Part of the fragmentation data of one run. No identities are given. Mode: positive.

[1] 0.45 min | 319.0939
major (over 50%): 319.0956. moderate (10 to 50%): 294.1146	295.1182. minor (up to 10%): 59.0630	138.9934	203.0916	233.0349	275.0601	276.0996	277.1120	291.0398	295.0108	295.1413	295.1618	295.1829	307.0058	307.0229	307.0687	307.1050	307.1292	307.1519	307.1874.

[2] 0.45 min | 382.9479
major (over 50%): 319.0931. moderate (10 to 50%): 294.1122	301.1416. minor (up to 10%): 136.9401	138.9941	233.0343	275.0689	276.0999	291.1176	295.0080	295.0968	295.1169	295.1491	295.1729	307.0862	307.1483	307.1843	318.9371	319.1505	319.1963.

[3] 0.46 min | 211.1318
major (over 50%): 149.0606	211.1340. moderate (10 to 50%): 70.0673	105.0336	119.0893	123.0817	127.0522	147.1145	183.1416	193.0867	193.1228. minor (up to 10%): 53.0407	55.0556	71.0477	119.0973	133.0974	135.0771	151.1049	151.1151	165.1311	171.8420	193.0949.

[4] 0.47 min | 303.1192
major (over 50%): 149.0223	303.1212. moderate (10 to 50%): 205.0865	299.1284. minor (up to 10%): 59.0632	130.9386	133.1010	134.0690	135.0805	187.0006	211.1156	212.1274	225.0990	257.1307	279.0927	279.1596	282.1482	286.1666	286.1743	299.0884.

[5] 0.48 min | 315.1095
major (over 50%): 303.1176. moderate (10 to 50%): 59.0625	149.0222	299.1431. minor (up to 10%): 136.0760	186.9986	205.0797	215.1231	243.1167	256.1069	257.0866	268.1997	279.0988	279.1638	282.1342	287.1440	297.1216	298.1521	299.1054	299.1226	303.2006	303.2332.

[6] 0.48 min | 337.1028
major (over 50%): 59.0630	303.1213	315.1371. moderate (10 to 50%): 149.0232	243.1101	299.1125	299.1386	303.1921	315.0880	315.1737	337.0985. minor (up to 10%): 205.0883	211.0974	241.1236	255.1184	255.1508	269.1289	279.0883	279.1551	282.1301	315.1946	315.2324.

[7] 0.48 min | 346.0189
major (over 50%): 303.1226	315.1334	346.0199. moderate (10 to 50%): 136.0753	149.0713	151.0980	168.1016	180.0470	198.0592	299.1154	299.1395	302.0297	315.0861	315.1797	315.2330	329.0076	337.1036	337.1297	337.1999	337.2335. minor (up to 10%): 172.9855	176.9924.

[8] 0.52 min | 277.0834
major (over 50%): 261.1097. moderate (10 to 50%): 135.0802	149.0227	157.0501	203.0902	265.1379	265.1824	277.0820. minor (up to 10%): 133.0609	133.1030	219.1642	227.1658	244.1594	247.1715	248.0780	253.1362	253.1572	253.1757	260.1897	261.1983	265.1122	265.1574.

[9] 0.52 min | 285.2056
major (over 50%): 261.1090. moderate (10 to 50%): 137.0926	149.0222	157.0493	243.1102	253.1282	253.1753	265.1360	265.1760	277.0829	277.1783	285.2033. minor (up to 10%): 59.0624	123.0809	147.1132	203.0916	226.0883	248.0710	261.1438	267.1427	277.1008	277.2198.

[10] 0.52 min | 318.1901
major (over 50%): 316.2471. moderate (10 to 50%): 243.1104	257.1730	261.1076	265.1811	277.1713	281.2154	283.1827	285.1292	299.1918	299.2190	301.2041	316.2073	318.1863. minor (up to 10%): 113.0564	123.0779	263.1988	267.1617	269.1753	277.0747	277.2174	316.1860.

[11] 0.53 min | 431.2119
major (over 50%): 415.2098. moderate (10 to 50%): 119.0845	133.0630. minor (up to 10%): 135.0792	281.1373	297.1339.

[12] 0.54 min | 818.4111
major (over 50%): 415.2108	432.2375. moderate (10 to 50%): 387.1797	404.2063	818.4105. minor (up to 10%): 119.0851	135.0796	267.1222	281.1369	790.3825.

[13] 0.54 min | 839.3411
major (over 50%): 453.1660. moderate (10 to 50%): 387.1786	415.2106	425.1343	432.2375	818.4120	839.3409. minor (up to 10%): 281.1373	404.2056.

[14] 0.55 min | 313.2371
major (over 50%): 201.0536	286.1439. moderate (10 to 50%): 143.0485	149.0225	171.0443. minor (up to 10%): 91.0545	115.0561	135.0436	159.0446	163.0760	173.0559	205.0848	209.1158	239.1331	251.1281	295.2246.

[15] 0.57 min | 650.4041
major (over 50%): 299.1399	502.3176	650.4067. moderate (10 to 50%): 219.1743	585.2645. minor (up to 10%): 119.0859	415.2143	473.2657	488.3027.

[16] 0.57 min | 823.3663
major (over 50%): 437.1943. moderate (10 to 50%): 219.1733	299.1387	409.1627	502.3155	650.4036	823.3654. minor (up to 10%): 415.2112	585.2726.

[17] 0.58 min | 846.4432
major (over 50%): 415.2108	432.2376. moderate (10 to 50%): 119.0849	281.1378	846.4441. minor (up to 10%): 135.0799	295.1179	397.2003	413.8939	437.1941	823.3732.

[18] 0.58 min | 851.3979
major (over 50%): 437.1931	851.3994. moderate (10 to 50%): 415.2116. minor (up to 10%): 281.1378	435.8053.

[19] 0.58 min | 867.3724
major (over 50%): 453.1666. moderate (10 to 50%): 437.1932	867.3737. minor (up to 10%): 851.3998.

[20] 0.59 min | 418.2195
major (over 50%): 119.0850	120.0886. moderate (10 to 50%): 121.0934	397.1911	397.2091. minor (up to 10%): 117.0681	121.0648	129.0544	133.0642	134.0612	135.0803	136.0844	137.0893	173.0905	284.1393	339.2420	397.2613	397.3128	401.2049	414.2923.

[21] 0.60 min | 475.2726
major (over 50%): 460.2679	475.2738. moderate (10 to 50%): 59.0627	415.2117	418.2173. minor (up to 10%): 60.0653	60.0835	119.0856	120.0880	135.0803	136.0829	281.1382	282.1379	283.1422	416.2105	417.2120	435.1741	435.2535	443.2075.

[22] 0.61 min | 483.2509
major (over 50%): 475.2750. moderate (10 to 50%): 415.2121	418.2196	460.2709. minor (up to 10%): 69.0457	119.0845	281.1385	416.2162	435.2415	443.2109	483.2536.

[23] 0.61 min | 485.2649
major (over 50%): 475.2727. moderate (10 to 50%): 71.0621	415.2137	416.2155	418.2217	460.2682	483.2474	485.2650. minor (up to 10%): 135.0794	281.1380	435.2569	443.1997.

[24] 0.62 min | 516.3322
major (over 50%): 102.1278	514.3131	516.3334. moderate (10 to 50%): 415.2152	475.2737	513.1791	514.1863. minor (up to 10%): 60.0830	101.1076	119.0858	251.0623	418.2264	443.2056	453.1584	460.2726	471.1715	485.2635	513.2993	513.3419.

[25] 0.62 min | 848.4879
major (over 50%): 415.2115	416.2153	417.2183	433.2421. moderate (10 to 50%): 119.0855	286.1438	432.2382	434.2448. minor (up to 10%): 120.0888	135.0798	281.1383	282.1414	516.3316	517.3302.

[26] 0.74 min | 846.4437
major (over 50%): 415.2108. moderate (10 to 50%): 119.0851	281.1382	432.2376	846.4443. minor (up to 10%): 135.0799	295.1180	397.2008	453.1688.

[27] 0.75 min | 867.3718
major (over 50%): 453.1665. moderate (10 to 50%): 437.1938	867.3734.

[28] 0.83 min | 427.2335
major (over 50%): 290.2693	427.2340. moderate (10 to 50%): 59.0624	242.2479. minor (up to 10%): 410.2922.

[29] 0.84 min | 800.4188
major (over 50%): 415.2112. moderate (10 to 50%): 369.1832	386.2101	427.2341	432.2397	800.4139. minor (up to 10%): 119.0855	135.0797	281.1369	290.2682	313.1198	427.1442	427.3206	449.1469	522.2369.

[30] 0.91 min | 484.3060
major (over 50%): 455.2544	484.3067. moderate (10 to 50%): 88.1130	403.3561	413.3405	431.3522	449.3599	455.1672	467.3730. minor (up to 10%): 101.0594	337.0215	389.3402	393.0887	395.3271	449.1453	467.3198.

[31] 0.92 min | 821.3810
major (over 50%): 407.1823	437.1931. moderate (10 to 50%): 484.3074	821.3810. minor (up to 10%): 403.3569	413.3415	431.3501	449.3647	455.2522	467.3238	467.3716	479.2387.

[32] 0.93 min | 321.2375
major (over 50%): 301.1390	304.2987. moderate (10 to 50%): 212.2364	321.2401. minor (up to 10%): 219.1753	301.2340	304.2430.

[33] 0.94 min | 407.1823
major (over 50%): 365.1339	407.1812. moderate (10 to 50%): 343.1305	399.1936. minor (up to 10%): 133.0626	163.0751	175.0164	227.0459	235.1503	283.1084	287.0665	301.1402	304.2951	321.2386	338.9723	351.0952	365.2355	399.2306	399.2605	399.3248.

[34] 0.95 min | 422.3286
major (over 50%): 407.1810. moderate (10 to 50%): 349.0961	365.1365	405.1584	422.3236. minor (up to 10%): 175.0143	293.0314	301.1433	343.1297	399.1913.

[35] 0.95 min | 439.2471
major (over 50%): 349.0945	405.1570	407.1809	422.1969	422.3271. moderate (10 to 50%): 119.0855	175.0135	293.0360	365.1350. minor (up to 10%): 133.0636	227.0460	261.1106	287.0630	301.1361	303.2238	305.1763	343.1260	399.1992	399.2508	403.3198	421.3231	422.2596.

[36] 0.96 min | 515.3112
major (over 50%): 515.3112. moderate (10 to 50%): 59.0628	457.2496. minor (up to 10%): 119.0846	133.0986	161.1313	349.1039	405.1579	407.1837	422.1831	422.3262	439.1981	439.2467	457.1631	457.3434.

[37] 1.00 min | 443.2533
major (over 50%): 59.0629	401.2085	443.2525. moderate (10 to 50%): 389.3404	426.3126. minor (up to 10%): 119.0845	139.1137	147.1173	233.1211	234.1205	313.1195	345.1379	369.1765	369.2035	386.2137	386.3212	401.1483	401.2960	401.3244	401.3454	407.3513	425.3580.

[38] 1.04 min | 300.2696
major (over 50%): 235.1699	267.1722. moderate (10 to 50%): 155.0478	179.1035	211.1064	235.1377	250.1862	265.2184	267.2296	282.2512	283.1750	283.2268. minor (up to 10%): 130.9376	149.1311	177.1618	189.1652	207.1780	249.1857	249.2265	250.9677	265.2435	283.1949.

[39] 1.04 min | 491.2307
major (over 50%): 300.2618	491.2379. moderate (10 to 50%): 59.0623	235.1683	265.2129	267.1707	283.1697	283.2242	286.2494	300.1418	300.2125	403.3480	431.2386	432.2173	455.3532	473.3573. minor (up to 10%): 267.1935	282.2101	283.2617	379.1762	437.3386	456.3451.

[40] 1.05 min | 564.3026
major (over 50%): 564.3051. moderate (10 to 50%): 491.2357	491.2945	491.3682	505.2344. minor (up to 10%): 59.0622	104.1055	119.0854	146.9797	235.1690	267.1806	283.2201	286.2423	300.2596	381.2362	403.3604	432.2210	437.3270	455.3517	473.3635	504.3076	547.2696.

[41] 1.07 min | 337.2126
major (over 50%): 318.3004. moderate (10 to 50%): 59.0624	256.2621	299.2593. minor (up to 10%): 133.0629	263.2377	274.2714	301.2574	313.1542.

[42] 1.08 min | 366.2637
major (over 50%): 88.1123	318.2990. moderate (10 to 50%): 256.2623	299.2581	337.2224. minor (up to 10%): 101.0599	187.1112	245.2279	274.2682	279.0901	281.2440	313.1412	337.1352	337.1815	337.2626	366.2644.

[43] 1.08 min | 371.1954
major (over 50%): 59.0626	318.2990. moderate (10 to 50%): 256.2598	299.2565	371.1997. minor (up to 10%): 133.0649	157.1019	159.1155	185.1288	263.2356	274.2733	279.1008	313.1469	318.2231	337.1264	337.1923	337.2269	366.1377	366.2266	366.2714	366.3045.

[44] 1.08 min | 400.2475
major (over 50%): 88.1127	133.0639	318.2994	371.1986. moderate (10 to 50%): 119.0831	187.1155	233.1165	256.2615	299.2578	337.2099	366.2480	383.1846	400.2527. minor (up to 10%): 88.0773	157.0989	159.1142	274.2799	337.1701	366.1390	366.2703	366.3022	371.2808.

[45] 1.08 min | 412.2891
major (over 50%): 318.2987	371.1974	400.2528. moderate (10 to 50%): 59.0517	133.0652	159.1137	175.1316	187.1095	199.0707	233.1154	249.1116	256.2639	299.2577	300.1672	337.1715	366.1425	366.2529	366.2684	395.2650	400.2090	400.2309	400.3405.

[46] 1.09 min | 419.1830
major (over 50%): 419.1817. moderate (10 to 50%): 318.3034	371.1995	395.2636	412.2911. minor (up to 10%): 133.0633	149.0254	187.1108	233.1178	299.2523	299.2658	337.1743	337.2377	366.2686	377.3042	383.3309	400.2444	400.3201	400.3436	412.2325	412.3130	412.3366.

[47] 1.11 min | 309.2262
major (over 50%): 149.0229. moderate (10 to 50%): 59.0630	133.0651	262.9854	263.1233	263.1972. minor (up to 10%): 59.0521	115.0504	119.0910	135.0771	139.0427	142.0752	179.0390	179.0522	179.0801	181.0503	223.1418	223.2139	263.1494	263.2335	291.2693	309.2230.

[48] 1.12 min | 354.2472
major (over 50%): 335.1248. moderate (10 to 50%): 59.0511	88.1123	335.2502	354.2508. minor (up to 10%): 87.0429	117.0904	149.0224	175.1320	233.1723	263.1214	263.2303	274.2390	307.1774	307.1988	307.2195	309.1930	309.2276	324.2155	324.2351	337.2184	337.2394.

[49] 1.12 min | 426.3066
major (over 50%): 335.1273. moderate (10 to 50%): 101.0593	175.1312	302.1446	309.2227	337.2180	367.2655	367.2901	384.3068	384.3367	409.2823	426.3110. minor (up to 10%): 88.1125	131.0662	133.0674	263.1261	331.2640	354.2475	354.2678	384.2262	409.2453	409.2654.

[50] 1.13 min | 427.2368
major (over 50%): 59.0620	335.1246. moderate (10 to 50%): 354.2456	354.2740	367.2702	384.2995	384.3358	409.2774	427.2418. minor (up to 10%): 119.0862	133.0628	175.1295	175.1452	203.1284	217.1380	233.1776	302.1484	324.2435	331.2704	337.2256	354.3435	410.3016.

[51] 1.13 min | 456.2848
major (over 50%): 59.0626	335.1255	427.2365	456.2858. moderate (10 to 50%): 156.1368	337.2233	354.2366	354.2716	367.2699	384.2901	384.3297	409.2675	421.3245	426.3024	426.3458	427.2686. minor (up to 10%): 127.0730	409.3404	410.3006	426.2377	427.1411	427.3466.

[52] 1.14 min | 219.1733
major (over 50%): 98.9786	189.1261	219.1765. moderate (10 to 50%): 56.9667	116.9834	119.0862	133.0646	133.0730	133.0929	135.0795	149.0954	203.1369. minor (up to 10%): 101.0573	123.0754	134.0693	134.9937	153.0117	159.0338	177.0127	177.0346	177.0490	195.0177.

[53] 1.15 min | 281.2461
major (over 50%): 149.0221	150.0247	151.0262. moderate (10 to 50%): 219.1756. minor (up to 10%): 57.0714	121.0288	122.0378	123.0300	123.1188	133.0622	133.1021	135.0767	149.0985	177.0499	189.1262	195.0173	203.1401	203.1516	205.0878	206.0884	207.0927	263.2382.

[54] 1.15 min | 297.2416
major (over 50%): 149.0226	150.0248	151.0277. moderate (10 to 50%): 206.0887	219.1747. minor (up to 10%): 57.0722	121.0253	133.0633	137.0965	151.1509	163.1149	177.0423	189.1301	203.1443	205.0854	207.0897	279.2346	280.1604	280.1862	281.1538	281.1682	281.2316.

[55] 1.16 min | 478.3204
major (over 50%): 424.3420. moderate (10 to 50%): 455.2549	478.3182. minor (up to 10%): 337.2740.

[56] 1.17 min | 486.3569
major (over 50%): 424.3424. moderate (10 to 50%): 337.2723	478.3199. minor (up to 10%): 88.1110	415.3492	433.3636	451.3791	455.1594	455.2505	455.2705	455.3126	469.3737.

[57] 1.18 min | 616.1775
major (over 50%): 544.3406	590.3182. moderate (10 to 50%): 184.0732	526.3286	531.2469	616.1772. minor (up to 10%): 557.1691.

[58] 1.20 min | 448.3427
major (over 50%): 397.2004	448.3410. moderate (10 to 50%): 207.1018	263.1266	301.1447	442.3421. minor (up to 10%): 85.0288	135.0794	157.1006	171.1156	175.1341	199.1104	217.1179	332.3242	389.2646	395.9444	397.3025	425.3150	442.2894.

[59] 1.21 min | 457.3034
major (over 50%): 448.3409. moderate (10 to 50%): 263.1276	301.1408	397.2006	442.3463	457.2971. minor (up to 10%): 59.0624	161.1296	207.0966	207.1093	397.3326	425.3093	442.2694.

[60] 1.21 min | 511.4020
major (over 50%): 482.3217. moderate (10 to 50%): 184.0739	448.3435	489.3574. minor (up to 10%): 299.2601	397.2020	429.3295	447.3479	464.3125	465.3618	472.2755	476.3875	494.4056.

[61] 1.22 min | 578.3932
major (over 50%): 520.3386. moderate (10 to 50%): 184.0725	507.2473	566.3217	578.3939. minor (up to 10%): 502.3286.

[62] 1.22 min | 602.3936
major (over 50%): 520.3394	544.3398. moderate (10 to 50%): 184.0726	566.3184	602.3942. minor (up to 10%): 502.3309	507.2476	526.3289	578.3945.

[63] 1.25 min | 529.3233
major (over 50%): 526.2951. moderate (10 to 50%): 385.2765	457.2345	467.2726	494.3277	504.3101	508.2873	516.3103	526.3464	529.3240. minor (up to 10%): 59.0619	423.2465	457.2662	476.3161	501.3004	501.3830	512.4062	526.3971.

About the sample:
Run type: pooled QC
Method: QTOF positive mode
Study: Metabolomics Workbench ST000681 - GNPS - Retinal tissue knockout to study efflux of cholesterol (AGCA1/G1 double KO - TY and LysM cre)
